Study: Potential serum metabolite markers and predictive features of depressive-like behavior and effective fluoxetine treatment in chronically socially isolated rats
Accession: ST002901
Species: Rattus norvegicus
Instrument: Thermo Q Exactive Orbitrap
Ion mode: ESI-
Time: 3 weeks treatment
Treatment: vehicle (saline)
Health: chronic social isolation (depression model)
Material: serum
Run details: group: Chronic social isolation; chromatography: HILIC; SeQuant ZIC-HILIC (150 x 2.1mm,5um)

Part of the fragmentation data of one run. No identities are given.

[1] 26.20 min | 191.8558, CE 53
57.668 | 82 / 64.999 | 93 / 67.873 | 82 / 78.467 | 95 / 94.690 | 91 / 100.582 | 90 / 114.170 | 94 / 160.120 | 86 / 166.559 | 100 / 186.781 | 96

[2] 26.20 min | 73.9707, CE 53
50.579 | 98 / 52.425 | 97 / 56.686 | 91 / 73.971 | 100

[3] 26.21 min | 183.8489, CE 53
57.230 | 30 / 57.976 | 100 / 58.142 | 24 / 65.900 | 26 / 68.306 | 32 / 72.016 | 31 / 74.336 | 29 / 85.636 | 28 / 93.676 | 30 / 96.706 | 31 / 153.455 | 33 / 165.218 | 31 / 171.624 | 28

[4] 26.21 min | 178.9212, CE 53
56.501 | 47 / 57.876 | 49 / 57.976 | 100 / 62.453 | 53 / 103.403 | 60 / 158.772 | 60

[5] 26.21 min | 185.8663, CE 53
57.975 | 100 / 60.735 | 37 / 64.352 | 42 / 90.410 | 46

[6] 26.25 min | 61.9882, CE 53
61.988 | 100

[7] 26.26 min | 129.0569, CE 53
51.820 | 72 / 53.547 | 70 / 58.689 | 74 / 75.479 | 81 / 82.966 | 86 / 84.944 | 100 / 92.247 | 84 / 95.925 | 78

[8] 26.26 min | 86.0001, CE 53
50.499 | 16 / 51.741 | 15 / 52.640 | 17 / 54.478 | 16 / 61.353 | 17 / 68.557 | 20 / 82.326 | 19 / 86.000 | 100

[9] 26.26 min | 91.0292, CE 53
56.740 | 30 / 91.029 | 100

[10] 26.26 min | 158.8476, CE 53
58.720 | 79 / 69.730 | 76 / 83.208 | 81 / 91.062 | 83 / 91.772 | 83 / 99.203 | 77 / 109.774 | 87 / 127.660 | 90 / 149.079 | 95 / 158.848 | 100

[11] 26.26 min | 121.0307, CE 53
53.460 | 15 / 58.605 | 13 / 88.727 | 16 / 106.255 | 18 / 118.143 | 16 / 121.031 | 100

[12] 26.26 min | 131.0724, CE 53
53.139 | 48 / 85.066 | 100 / 89.785 | 54 / 131.072 | 88

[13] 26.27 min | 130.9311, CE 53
85.067 | 100 / 110.562 | 68

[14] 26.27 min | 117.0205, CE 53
73.030 | 25 / 99.927 | 100 / 102.043 | 20

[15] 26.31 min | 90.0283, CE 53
58.095 | 6 / 60.863 | 6 / 62.598 | 6 / 67.233 | 6 / 74.589 | 6 / 85.674 | 8 / 88.029 | 7 / 90.029 | 100

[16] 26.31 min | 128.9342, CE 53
65.478 | 29 / 74.347 | 30 / 84.944 | 100 / 90.790 | 34 / 110.261 | 34

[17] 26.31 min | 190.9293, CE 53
62.016 | 37 / 69.076 | 33 / 87.926 | 38 / 102.950 | 100

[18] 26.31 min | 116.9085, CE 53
73.030 | 20 / 91.976 | 16 / 99.927 | 100 / 107.881 | 15

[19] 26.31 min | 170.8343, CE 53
61.082 | 46 / 72.047 | 50 / 103.966 | 51 / 122.033 | 59 / 170.834 | 100

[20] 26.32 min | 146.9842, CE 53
61.988 | 100 / 84.958 | 4 / 87.926 | 4 / 89.025 | 12

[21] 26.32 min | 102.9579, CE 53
59.014 | 100 / 61.901 | 65 / 91.976 | 62

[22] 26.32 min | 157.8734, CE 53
57.976 | 100 / 60.967 | 13 / 64.314 | 15 / 66.562 | 14 / 79.433 | 17 / 106.553 | 14 / 115.652 | 15 / 122.271 | 18 / 157.872 | 28

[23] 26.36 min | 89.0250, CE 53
71.014 | 3 / 87.009 | 1 / 89.025 | 100

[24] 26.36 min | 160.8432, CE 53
87.870 | 3 / 109.668 | 4 / 129.094 | 4 / 139.190 | 4 / 143.223 | 4 / 160.843 | 100

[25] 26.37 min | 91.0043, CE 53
72.272 | 100 / 83.761 | 87

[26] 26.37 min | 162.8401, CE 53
86.862 | 4 / 90.038 | 3 / 91.974 | 4 / 102.051 | 3 / 111.111 | 3 / 122.836 | 3 / 162.840 | 100

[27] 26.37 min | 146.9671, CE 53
50.229 | 3 / 51.375 | 4 / 60.485 | 4 / 61.988 | 100 / 89.025 | 8

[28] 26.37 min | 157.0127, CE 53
83.732 | 23 / 89.025 | 100 / 99.739 | 21 / 103.896 | 22

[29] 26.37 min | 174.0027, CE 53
61.988 | 100 / 73.988 | 12 / 74.008 | 14 / 74.050 | 15 / 91.975 | 17 / 117.014 | 18

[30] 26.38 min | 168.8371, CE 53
50.167 | 66 / 67.965 | 86 / 69.046 | 80 / 80.531 | 81 / 124.259 | 90 / 162.856 | 100

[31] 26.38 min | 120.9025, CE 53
51.822 | 82 / 52.422 | 78 / 56.076 | 82 / 67.669 | 99 / 69.426 | 89 / 114.791 | 100 / 118.390 | 100

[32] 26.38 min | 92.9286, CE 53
60.563 | 97 / 65.014 | 90 / 72.408 | 90 / 81.451 | 92 / 82.229 | 89 / 83.574 | 100

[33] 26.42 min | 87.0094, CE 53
54.557 | 33 / 55.310 | 32 / 59.754 | 32 / 74.164 | 30 / 87.009 | 100

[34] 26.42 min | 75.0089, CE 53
51.103 | 9 / 51.713 | 9 / 52.930 | 9 / 53.014 | 9 / 62.219 | 9 / 75.009 | 100

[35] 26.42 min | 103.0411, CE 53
59.014 | 70 / 62.907 | 42 / 68.925 | 37 / 73.030 | 64 / 103.041 | 100

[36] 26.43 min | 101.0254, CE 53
53.948 | 74 / 54.024 | 61 / 54.948 | 66 / 59.079 | 70 / 59.927 | 67 / 60.932 | 87 / 65.938 | 72 / 71.055 | 73 / 73.930 | 66 / 82.020 | 89 / 82.053 | 70 / 89.979 | 84 / 91.965 | 100

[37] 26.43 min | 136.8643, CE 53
64.861 | 29 / 67.623 | 30 / 68.558 | 26 / 70.969 | 26 / 84.130 | 30 / 89.438 | 31 / 93.035 | 100 / 136.865 | 50

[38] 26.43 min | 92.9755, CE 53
62.418 | 92 / 65.014 | 97 / 70.269 | 77 / 80.220 | 74 / 81.318 | 80 / 84.675 | 100

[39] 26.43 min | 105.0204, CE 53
52.365 | 83 / 79.497 | 94 / 79.738 | 100

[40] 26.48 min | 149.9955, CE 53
54.556 | 57 / 56.877 | 52 / 57.797 | 47 / 62.315 | 48 / 66.259 | 61 / 94.944 | 70 / 149.995 | 100

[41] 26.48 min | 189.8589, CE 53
61.988 | 100 / 143.866 | 99 / 152.831 | 12 / 161.877 | 69 / 181.038 | 11

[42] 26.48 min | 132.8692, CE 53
69.060 | 10 / 73.789 | 10 / 76.595 | 11 / 91.853 | 11 / 121.741 | 12 / 132.869 | 100

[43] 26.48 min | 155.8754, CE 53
57.976 | 100 / 57.978 | 17 / 140.934 | 15 / 155.875 | 26

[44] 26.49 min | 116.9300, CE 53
80.103 | 19 / 81.050 | 17 / 93.944 | 18 / 99.927 | 100 / 115.095 | 22 / 116.930 | 59

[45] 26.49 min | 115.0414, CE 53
51.029 | 80 / 51.462 | 74 / 61.166 | 84 / 62.655 | 75 / 77.089 | 85 / 93.943 | 100

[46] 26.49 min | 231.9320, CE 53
53.010 | 75 / 57.290 | 88 / 57.758 | 87 / 64.931 | 88 / 90.172 | 100

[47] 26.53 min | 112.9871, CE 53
68.996 | 100 / 69.101 | 5 / 88.962 | 6 / 112.987 | 5

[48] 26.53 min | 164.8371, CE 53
94.856 | 8 / 115.056 | 9 / 152.058 | 7 / 163.198 | 9 / 164.837 | 100

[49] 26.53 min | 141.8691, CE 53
51.783 | 76 / 53.528 | 100 / 63.598 | 73 / 74.602 | 81 / 75.124 | 78 / 75.130 | 77 / 82.744 | 81 / 86.165 | 82 / 89.761 | 89 / 109.248 | 89 / 113.488 | 94 / 121.437 | 92

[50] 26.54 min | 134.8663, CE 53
50.644 | 10 / 57.362 | 8 / 64.856 | 8 / 76.713 | 11 / 134.867 | 100

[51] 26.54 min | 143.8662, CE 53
56.734 | 64 / 63.877 | 79 / 65.311 | 61 / 74.197 | 73 / 76.109 | 68 / 83.608 | 72 / 92.382 | 86 / 96.719 | 86 / 143.866 | 100
